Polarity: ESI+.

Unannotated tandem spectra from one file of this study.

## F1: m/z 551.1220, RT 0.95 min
135.044:8 145.028:7 163.039:100 164.042:7 255.017:6 273.027:7 374.075:16 393.049:4 411.059:9 429.070:7 551.122:10

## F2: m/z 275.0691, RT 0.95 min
79.022:37 105.917:25 121.065:70 151.959:28 152.960:28 163.039:100 179.047:46 195.949:31 196.950:70 213.959:25 214.961:39 236.062:87

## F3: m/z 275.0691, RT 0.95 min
79.022:79 90.948:40 105.917:45 121.065:94 151.959:50 152.960:74 163.039:51 195.949:50 196.950:92 213.960:62 214.961:100 236.063:61

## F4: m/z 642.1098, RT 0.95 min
354.041:58 486.082:100

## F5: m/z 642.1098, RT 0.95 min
92.030:41 354.040:46 486.081:100

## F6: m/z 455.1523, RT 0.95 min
50.572:7 455.152:100

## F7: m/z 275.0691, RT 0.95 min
275.069:100

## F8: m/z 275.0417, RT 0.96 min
163.038:11 164.042:1 236.034:2 275.042:100

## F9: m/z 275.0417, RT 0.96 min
79.022:25 117.033:5 134.979:12 135.044:12 145.029:10 152.989:6 163.039:100 164.042:9 222.994:9 249.007:5

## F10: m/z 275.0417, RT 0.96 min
79.022:25 117.033:4 134.979:13 135.044:12 145.028:10 152.989:8 163.039:100 164.042:10 222.995:10 249.006:5

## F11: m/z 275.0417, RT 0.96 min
79.022:25 117.033:6 134.978:11 135.044:12 145.028:10 152.989:7 163.039:100 164.042:8 222.994:9 249.007:7

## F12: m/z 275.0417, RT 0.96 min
79.022:28 89.039:4 117.034:4 134.979:11 135.044:12 145.029:10 152.990:10 163.039:100 164.042:7 195.948:7 196.951:11 214.961:6 222.995:12 249.010:7

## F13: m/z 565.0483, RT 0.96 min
163.038:5 275.042:52 276.040:6 314.049:30 315.047:5 355.102:100 356.105:18 372.128:15 377.084:31 378.087:5 400.160:6 413.082:26 421.068:7 452.089:10 455.098:6 533.040:5 551.122:17 565.048:15

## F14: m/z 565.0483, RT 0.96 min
61.011:17 92.028:18 134.956:16 150.951:52 152.967:14 163.039:36 168.962:38 232.992:18 252.979:15 260.987:26 266.977:33 268.993:29 284.987:14 288.983:19 306.993:39 312.982:33 330.993:79 487.035:100

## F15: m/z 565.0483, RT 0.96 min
61.011:16 134.956:11 150.951:36 152.967:8 163.039:22 168.961:24 232.993:10 252.979:10 260.988:13 266.977:26 268.993:18 284.987:13 288.983:13 306.992:38 312.982:35 330.993:54 409.017:9 487.035:100

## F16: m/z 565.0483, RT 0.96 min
61.011:26 92.029:15 134.955:13 150.951:63 152.966:12 163.039:43 168.961:30 232.993:15 260.987:26 266.977:22 268.994:32 284.988:18 288.983:20 306.992:40 312.981:43 330.992:69 409.021:17 487.035:100

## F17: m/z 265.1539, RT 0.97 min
176.008:100 177.006:17 179.017:25 183.994:20 184.994:7 191.977:14 204.000:5 219.009:11 219.972:6 221.005:7 223.943:5 228.964:11 240.987:35 247.004:6 256.959:58 257.961:4 258.955:6

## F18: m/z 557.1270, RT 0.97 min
352.085:68 354.089:25 518.120:47 526.213:93 527.217:21 557.127:100

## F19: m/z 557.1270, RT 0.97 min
85.029:100 137.060:59 303.049:66 341.138:61 377.016:57

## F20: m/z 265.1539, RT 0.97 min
176.008:100 177.006:19 179.017:21 183.994:18 184.994:7 191.977:9 219.010:10 221.005:6 223.943:5 228.964:7 240.987:32 247.004:7 256.959:53 257.961:4 258.955:5

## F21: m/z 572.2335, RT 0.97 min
336.087:39 345.133:47 346.136:10 361.143:18 362.145:25 375.095:73 572.234:100

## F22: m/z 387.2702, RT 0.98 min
387.270:100

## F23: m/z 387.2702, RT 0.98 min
70.066:18 72.081:41 84.960:16 154.985:16 175.119:16 192.911:19 239.149:23 248.900:23 266.910:18 274.187:52 308.901:17 308.974:16 387.270:100

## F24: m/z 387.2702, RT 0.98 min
72.081:43 154.985:48 210.921:41 248.900:51 266.911:77 274.187:60 387.270:100

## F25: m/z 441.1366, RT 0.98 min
441.137:100

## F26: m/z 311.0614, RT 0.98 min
233.050:100 234.047:11 311.061:64

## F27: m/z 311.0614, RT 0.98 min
79.022:11 163.039:100 172.953:13 190.964:9 201.007:11 209.965:9 219.019:12 232.956:9 261.028:20 272.055:13 279.039:10 281.061:14

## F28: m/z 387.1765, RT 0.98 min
247.108:85 248.111:12 387.177:100

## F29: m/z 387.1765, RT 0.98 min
84.045:51 84.960:38 86.097:57 97.029:61 132.102:53 154.985:75 192.066:77 197.129:56 243.134:100 248.900:76 266.911:67 308.974:39 321.144:49 351.156:68

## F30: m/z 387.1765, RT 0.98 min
92.029:34 97.029:72 154.985:67 192.066:54 243.134:100 248.900:49 266.912:50 351.155:56
